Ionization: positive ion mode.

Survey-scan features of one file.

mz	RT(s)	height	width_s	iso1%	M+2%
798.165	293	3.4e1	3	-	-
786.197	293	1.7e1	4	-	-
156.972	293	1.2e1	7	-	-
842.183	293	5.1e0	4	-	-
649.078	293	3.3e1	3	-	-
648.080	293	2.6e1	4	-	-
145.931	293	8.3e0	2	-	-
509.134	294	3.6e1	4	-	-
578.146	294	8.1e0	4	-	-
142.963	295	4.2e0	6	-	-
301.072	296	3.2e1	5	-	-
111.984	296	1.1e1	5	-	-
158.004	296	1.6e1	5	-	-
147.057	296	6.1e0	3	-	-
114.968	297	7.1e0	4	-	-
596.165	298	1.1e1	8	-	-
580.183	298	9.9e0	3	-	-
314.279	298	9.1e0	3	-	-
145.935	299	1.3e1	4	-	-
624.288	300	2.6e1	4	-	-
169.977	300	1.3e1	6	-	-
111.986	300	1.2e1	2	-	-
207.064	301	5.1e0	5	-	-
158.008	302	1.6e1	5	-	-
117.931	303	6.1e0	5	-	-
589.205	303	1.5e1	5	-	-
331.069	303	1.5e1	3	-	-
115.963	304	1.0e1	6	-	-
149.951	304	5.6e0	4	-	-
156.976	305	1.2e1	5	-	-
114.974	306	1.2e1	9	-	-
111.519	306	5.1e0	4	-	-
510.143	306	4.5e0	3	-	-
139.025	306	4.1e0	5	-	-
743.200	306	3.2e1	5	-	-
307.106	306	2.3e1	3	-	-
442.226	306	2.1e1	3	-	-
110.019	306	1.4e1	6	-	-
447.187	307	2.6e1	4	-	-
115.966	307	1.1e1	4	-	-
594.264	307	2.7e1	10	-	-
140.959	307	4.1e0	4	-	-
594.281	308	3.0e1	10	-	-
130.008	308	1.0e1	7	-	-
787.207	308	3.2e1	2	-	-
159.963	308	1.1e1	5	-	-
803.223	309	1.5e1	3	-	-
191.144	309	8.1e0	3	-	-
788.196	309	7.2e0	5	-	-
158.002	309	1.4e1	3	-	-
177.050	309	5.1e0	4	-	-
126.956	310	1.1e1	3	-	-
169.983	312	1.3e1	5	-	-
117.931	312	8.1e0	4	-	-
111.984	312	2.5e1	6	-	-
504.210	312	9.1e0	3	-	-
550.242	314	2.1e1	5	-	-
123.045	314	1.2e1	3	-	-
741.213	314	1.2e1	4	-	-
115.964	315	1.5e1	7	-	-
247.981	315	1.4e1	3	-	-
169.977	316	1.1e1	7	-	-
139.997	316	6.1e0	5	-	-
184.988	317	9.1e0	5	-	-
113.016	317	4.1e0	8	-	-
590.079	317	2.7e1	3	-	-
525.129	317	2.2e1	4	-	-
112.020	317	1.5e1	5	-	-
330.072	317	1.2e1	6	-	-
713.215	317	9.1e0	4	-	-
495.366	318	2.9e1	3	-	-
757.201	318	2.7e1	3	-	-
452.019	318	1.2e1	4	-	-
898.146	318	1.0e1	4	-	-
956.278	318	1.0e1	3	-	-
469.057	318	1.1e1	4	-	-
130.015	318	7.3e0	6	-	-
521.231	318	5.1e0	3	-	-
758.194	319	1.6e1	4	-	-
111.986	319	1.5e1	6	-	-
102.095	319	1.0e1	4	-	-
145.933	319	8.3e0	5	-	-
100.510	319	1.1e1	3	-	-
587.067	319	8.8e0	5	-	-
140.988	319	5.1e0	5	-	-
207.058	319	4.1e0	4	-	-
465.147	320	1.4e1	3	-	-
126.965	320	7.1e0	4	-	-
111.523	320	6.1e0	3	-	-
351.071	321	1.2e1	3	-	-
133.103	321	8.1e0	3	-	-
186.958	323	3.4e1	6	-	-
835.265	323	2.3e1	4	-	-
112.962	323	1.1e1	3	-	-
100.508	324	1.2e1	4	-	-
156.971	325	1.4e1	6	-	-
115.963	325	1.2e1	6	-	-
867.304	325	4.1e0	5	-	-
171.997	326	1.0e1	4	-	-
241.884	326	6.1e0	6	-	-
111.983	326	2.4e1	10	-	-
102.101	327	5.1e0	4	-	-
186.962	328	3.3e1	5	-	-
685.170	328	6.1e0	7	-	-
508.080	328	4.1e0	7	-	-
169.979	329	1.6e1	4	-	-
845.233	329	1.0e1	4	-	-
113.022	329	4.1e0	4	-	-
100.010	330	5.1e0	8	-	-
158.003	330	1.5e1	3	-	-
285.173	331	6.1e0	3	-	-
755.248	331	3.0e1	4	-	-
139.991	331	1.3e1	5	-	-
177.057	332	1.0e1	4	-	-
761.223	332	8.1e0	5	-	-
143.043	332	6.1e0	8	-	-
769.299	332	4.1e0	4	-	-
715.190	332	2.7e1	5	-	-
617.075	333	9.1e0	3	-	-
171.996	333	1.6e1	3	-	-
111.520	333	7.1e0	5	-	-
112.018	334	2.2e1	22	-	-
110.018	334	2.0e1	15	-	-
801.232	334	3.5e1	3	-	-
111.986	335	2.6e1	5	-	-
144.986	335	8.1e0	3	-	-
145.934	337	1.8e1	6	-	-
111.516	337	6.1e0	2	-	-
185.976	337	5.1e0	5	-	-
158.007	337	2.0e1	9	-	-
599.304	338	2.3e1	4	-	-
149.016	338	3.0e0	4	-	-
112.958	338	9.0e0	9	-	-
829.211	338	6.1e0	4	-	-
149.955	339	8.1e0	5	-	-
721.225	339	5.1e0	3	-	-
130.004	339	4.6e0	3	-	-
112.014	339	3.0e1	5	-	-
156.965	340	1.0e1	5	-	-
102.090	340	9.1e0	6	-	-
567.174	340	3.7e1	5	-	-
111.520	341	6.1e0	7	-	-
114.974	342	1.2e1	8	-	-
515.253	343	2.0e1	3	-	-
113.017	343	7.1e0	6	-	-
130.008	343	7.1e0	5	-	-
156.970	343	1.2e1	3	-	-
241.888	343	1.1e1	3	-	-
771.217	344	3.7e1	6	62	-
111.984	344	2.0e1	7	-	-
139.994	344	1.1e1	5	-	-
461.208	345	6.1e0	4	-	-
115.967	345	1.8e1	11	-	-
213.516	345	7.1e0	3	-	-
158.003	347	1.8e1	7	-	-
111.524	349	7.1e0	5	-	-
112.959	350	1.2e1	5	-	-
112.520	351	5.1e0	6	-	-
184.988	352	1.1e1	4	-	-
182.987	352	9.1e0	7	-	-
775.224	353	1.1e1	5	-	-
232.979	354	1.3e1	3	-	-
121.025	354	1.3e1	5	-	-
139.039	355	3.2e1	2	-	-
111.984	356	2.1e1	7	-	-
139.984	356	9.1e0	4	-	-
159.968	356	1.4e1	4	-	-
182.975	356	1.3e1	4	-	-
112.960	357	1.1e1	5	-	-
158.006	357	1.8e1	12	-	-
185.990	358	5.1e0	4	-	-
1287.816	358	4.1e0	4	-	-
169.978	359	1.7e1	10	-	-
171.994	360	1.7e1	6	-	-
114.976	360	9.1e0	8	-	-
112.018	361	2.8e1	22	-	-
110.019	362	1.8e1	4	-	-
660.207	363	2.5e1	2	-	-
353.091	363	1.4e1	5	-	-
112.967	363	1.3e1	8	-	-
208.944	363	5.1e0	4	-	-
126.962	364	7.1e0	3	-	-
144.991	364	3.2e0	5	-	-
114.972	364	1.1e1	9	-	-
185.992	364	5.1e0	6	-	-
111.520	365	1.0e1	6	-	-
241.893	365	1.1e1	5	-	-
303.881	365	6.1e0	4	-	-
629.141	366	2.4e1	4	-	-
115.966	366	1.9e1	4	-	-
100.509	366	1.5e1	19	-	-
158.006	366	1.4e1	3	-	-
156.968	366	1.2e1	7	-	-
112.960	366	1.0e1	5	-	-
509.140	367	5.1e0	5	-	-
130.008	368	7.1e0	6	-	-
139.992	368	1.0e1	3	-	-
117.968	368	9.1e0	4	-	-
112.019	369	2.8e1	15	-	-
143.965	369	1.1e1	6	-	-
213.892	369	3.0e0	2	-	-
169.980	369	2.2e1	11	-	-
111.981	369	2.1e1	10	-	-
110.016	369	1.5e1	8	-	-
102.088	369	8.1e0	7	-	-
154.993	370	2.3e1	8	-	-
156.965	371	7.9e0	6	-	-
258.895	371	1.0e1	6	-	-
557.169	372	3.3e1	3	-	-
111.517	372	7.1e0	4	-	-
342.311	373	3.0e1	5	-	-
823.345	373	2.6e1	5	-	-
102.093	373	1.1e1	6	-	-
201.007	373	6.1e0	5	-	-
116.974	373	5.1e0	6	-	-
115.075	375	6.1e0	6	-	-
689.205	375	2.8e1	5	-	-
171.998	375	1.7e1	5	-	-
303.888	375	1.1e1	5	-	-
140.000	376	6.7e0	3	-	-
140.957	377	6.1e0	6	-	-
102.011	377	6.1e0	3	-	-
151.947	377	3.0e0	4	-	-
179.142	377	2.5e1	4	-	-
100.510	377	1.5e1	5	-	-
102.134	377	3.0e0	5	-	-
112.015	378	3.1e1	12	-	-
126.958	378	7.1e0	8	-	-
161.149	378	4.7e0	4	-	-
209.159	378	1.1e1	3	-	-
114.969	379	1.6e1	4	-	-
301.261	379	1.5e1	6	-	-
159.966	379	1.4e1	4	-	-
482.320	379	9.1e0	3	-	-
130.011	379	8.1e0	4	-	-
141.002	379	7.7e0	3	-	-
115.966	380	1.7e1	9	-	-
111.521	380	9.3e0	3	-	-
257.224	380	8.1e0	5	-	-
111.988	382	2.5e1	3	-	-
177.057	382	1.6e1	3	-	-
158.003	382	1.4e1	5	-	-
117.934	382	9.0e0	8	-	-
478.158	383	1.2e1	5	-	-
547.291	383	2.5e1	4	36	-
117.960	383	6.2e0	6	-	-
156.971	384	1.2e1	3	-	-
600.332	384	9.1e0	4	-	-
659.120	384	8.3e0	3	-	-
765.214	384	7.1e0	3	-	-
778.238	385	3.0e1	3	-	-
281.231	385	1.1e1	5	-	-
102.011	385	8.1e0	4	-	-
111.983	385	1.5e1	3	-	-
101.503	385	3.0e0	5	-	-
159.114	387	5.1e0	3	-	-
169.982	387	2.3e1	3	-	-
137.991	388	8.1e0	7	-	-
102.092	389	8.1e0	6	-	-
139.986	390	1.7e1	6	-	-
149.024	390	4.1e0	3	-	-
115.967	390	1.9e1	11	-	-
112.520	390	8.1e0	6	-	-
114.973	391	1.6e1	3	-	-
805.351	391	1.2e1	5	-	-
159.969	391	1.6e1	8	-	-
131.969	391	6.1e0	8	-	-
185.983	391	6.1e0	4	-	-
187.969	391	5.8e0	3	-	-
147.970	392	5.1e0	3	-	-
140.988	392	5.1e0	4	-	-
126.963	393	9.1e0	4	-	-
139.964	393	6.3e0	6	-	-
153.008	393	4.5e0	4	-	-
114.969	394	1.3e1	10	-	-
111.519	394	1.0e1	10	-	-
1123.158	394	5.1e0	5	-	-
101.052	394	3.0e0	4	-	-
124.954	394	4.1e0	7	-	-
143.967	395	1.3e1	7	-	-
139.994	396	1.0e1	5	-	-
301.249	396	8.1e0	5	-	-
241.888	396	1.2e1	5	-	-
801.292	396	1.0e1	5	-	-
764.403	396	7.1e0	5	-	-
169.979	397	1.7e1	4	-	-
110.020	397	2.2e1	29	-	-
236.942	397	9.3e0	4	-	-
102.089	397	7.8e0	7	-	-
315.232	398	1.7e1	6	-	-
199.992	398	8.1e0	3	-	-
171.999	398	1.1e1	3	-	-
117.937	398	9.0e0	4	-	-
149.954	399	1.1e1	4	-	-
130.008	399	1.1e1	14	-	-
109.523	399	4.1e0	5	-	-
159.965	400	1.6e1	7	-	-
109.988	400	5.1e0	2	-	-
115.968	400	2.7e1	18	-	-
139.988	400	2.4e1	2	-	-
171.993	400	1.1e1	3	-	-
112.515	400	6.1e0	7	-	-
100.014	400	6.0e0	6	-	-
163.994	400	4.1e0	4	-	-
111.522	401	1.2e1	6	-	-
113.015	401	6.1e0	6	-	-
147.970	401	5.1e0	4	-	-
110.019	402	1.7e1	4	-	-
139.995	402	1.4e1	5	-	-
102.131	402	3.0e0	3	-	-
158.002	403	2.2e1	16	-	-
169.983	403	1.6e1	5	-	-
113.021	404	8.9e0	3	-	-
208.950	404	4.1e0	4	-	-
102.021	405	6.1e0	4	-	-
557.178	405	5.6e0	3	-	-
116.983	405	2.0e0	5	-	-
169.977	405	1.8e1	5	-	-
143.965	405	1.4e1	6	-	-
241.888	406	1.4e1	6	-	-
102.030	406	1.1e1	4	-	-
127.973	406	3.0e0	5	-	-
111.981	407	2.0e1	4	-	-
101.506	407	4.1e0	5	-	-
110.018	408	1.9e1	9	-	-
130.007	408	1.1e1	13	-	-
100.012	408	6.1e0	3	-	-
100.512	408	1.4e1	4	-	-
139.989	409	1.6e1	9	-	-
113.013	410	6.2e0	7	-	-
149.962	410	5.8e0	6	-	-
126.959	411	5.1e0	4	-	-
1707.675	411	2.0e0	4	-	-
111.985	411	2.6e1	11	-	-
171.993	411	1.1e1	4	-	-
117.934	411	7.1e0	6	-	-
156.971	412	1.1e1	3	-	-
182.986	413	1.7e1	7	-	-
159.959	413	1.3e1	4	-	-
101.070	413	3.0e0	5	-	-
111.522	415	1.3e1	5	-	-
137.990	415	5.1e0	6	-	-
160.977	415	4.1e0	3	-	-
819.185	415	2.0e0	8	-	-
158.000	416	2.2e1	3	-	-
130.014	416	1.0e1	4	-	-
100.512	416	1.4e1	7	-	-
112.516	416	7.1e0	4	-	-
285.194	416	3.0e0	4	-	-
195.989	417	2.0e0	3	-	-
241.894	417	1.2e1	7	-	-
139.992	418	2.0e1	4	-	-
147.969	418	5.1e0	5	-	-
139.031	418	3.0e0	4	-	-
446.087	418	3.0e0	5	-	-
112.961	419	1.8e1	5	-	-
600.315	419	9.1e0	7	-	-
652.220	419	7.1e0	5	-	-
102.024	419	7.1e0	3	-	-
599.326	420	2.3e1	5	-	-
111.983	420	2.2e1	7	-	-
100.011	421	9.1e0	4	-	-
102.095	421	7.9e0	3	-	-
117.961	421	7.1e0	4	-	-
101.508	421	3.7e0	2	-	-
129.956	422	4.1e0	4	-	-
101.071	422	2.0e0	5	-	-
169.982	422	1.5e1	5	-	-
126.966	422	5.1e0	5	-	-
147.974	422	3.2e0	3	-	-
139.030	422	3.0e0	3	-	-
100.507	423	1.3e1	4	-	-
159.970	423	1.4e1	3	-	-
114.974	423	1.1e1	9	-	-
1123.246	423	2.1e0	5	-	-
156.973	424	1.5e1	5	-	-
113.017	424	8.1e0	11	-	-
156.966	424	1.5e1	5	-	-
110.020	425	2.7e1	11	-	-
176.974	425	7.1e0	5	-	-
158.005	426	1.9e1	11	-	-
110.522	426	5.1e0	7	-	-
528.159	426	2.0e1	8	-	-
159.967	426	1.3e1	6	-	-
154.995	427	1.8e1	7	-	-
559.281	427	7.1e0	3	-	-
713.383	427	1.4e1	5	-	-
385.159	428	3.1e1	8	-	-
143.962	428	1.4e1	6	-	-
126.959	428	8.1e0	3	-	-
346.130	428	5.1e0	3	-	-
266.063	428	3.3e1	4	-	-
711.383	428	2.8e1	5	-	-
307.087	428	2.1e1	6	-	-
257.192	428	1.1e1	8	-	-
145.961	428	6.1e0	6	-	-
295.223	428	6.1e0	3	-	-
149.135	429	2.2e1	4	-	-
159.121	429	1.3e1	5	-	-
239.178	429	4.2e0	4	-	-
